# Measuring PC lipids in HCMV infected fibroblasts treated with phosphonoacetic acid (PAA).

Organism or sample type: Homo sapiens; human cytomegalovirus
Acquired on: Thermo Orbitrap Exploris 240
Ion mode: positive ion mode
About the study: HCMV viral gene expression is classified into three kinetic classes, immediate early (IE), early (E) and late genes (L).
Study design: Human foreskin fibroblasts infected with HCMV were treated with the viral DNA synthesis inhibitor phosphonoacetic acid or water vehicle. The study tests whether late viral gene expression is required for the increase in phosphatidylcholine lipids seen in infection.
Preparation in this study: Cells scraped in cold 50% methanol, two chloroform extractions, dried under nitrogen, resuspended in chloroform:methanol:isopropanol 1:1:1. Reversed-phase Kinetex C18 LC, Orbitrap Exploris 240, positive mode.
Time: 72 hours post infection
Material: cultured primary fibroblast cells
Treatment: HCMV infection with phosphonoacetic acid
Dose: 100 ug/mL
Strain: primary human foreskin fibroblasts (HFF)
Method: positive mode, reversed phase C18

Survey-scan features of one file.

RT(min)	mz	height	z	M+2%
5.44	490.4464	1.6e5	-	-
5.44	504.4620	1.5e5	-	-
5.44	230.2114	1.1e5	-	-
5.44	274.2739	1.0e5	-	-
5.44	359.3158	8.7e4	-	-
5.45	312.0976	6.2e5	-	-
5.45	313.0949	6.0e5	-	-
5.45	434.3840	2.9e5	-	-
5.45	518.4774	2.3e5	-	-
5.45	571.9306	2.1e5	-	-
5.45	694.5019	1.2e5	-	-
5.45	458.4394	8.2e4	-	-
5.45	279.0934	7.0e4	-	-
5.47	1138.7546	4.6e5	1	33
5.47	510.3914	2.8e5	-	-
5.47	328.3211	1.7e5	-	-
5.47	281.0511	1.5e5	-	-
5.47	750.5590	8.6e4	-	-
5.49	406.3291	3.0e5	-	-
5.49	571.4288	1.2e5	-	-
5.49	428.3841	9.5e4	-	-
5.50	417.1429	1.8e5	-	-
5.50	624.2359	1.3e5	-	-
5.50	395.3133	1.3e5	-	-
5.50	270.2791	1.2e5	-	-
5.50	356.9093	1.1e5	-	-
5.50	593.9435	1.1e5	-	-
5.52	238.0785	4.7e5	-	-
5.52	337.2713	4.5e5	-	-
5.52	485.4676	3.7e5	-	-
5.52	355.2610	3.2e5	-	-
5.52	239.0761	3.1e5	-	-
5.52	443.4206	2.8e5	-	-
5.52	424.8967	1.6e5	-	-
5.52	238.1674	9.0e4	-	-
5.53	334.3314	3.5e5	-	-
5.53	486.4706	2.2e5	-	-
5.53	367.3762	1.0e5	-	-
5.55	384.3472	5.2e5	-	-
5.55	471.4518	3.7e5	-	-
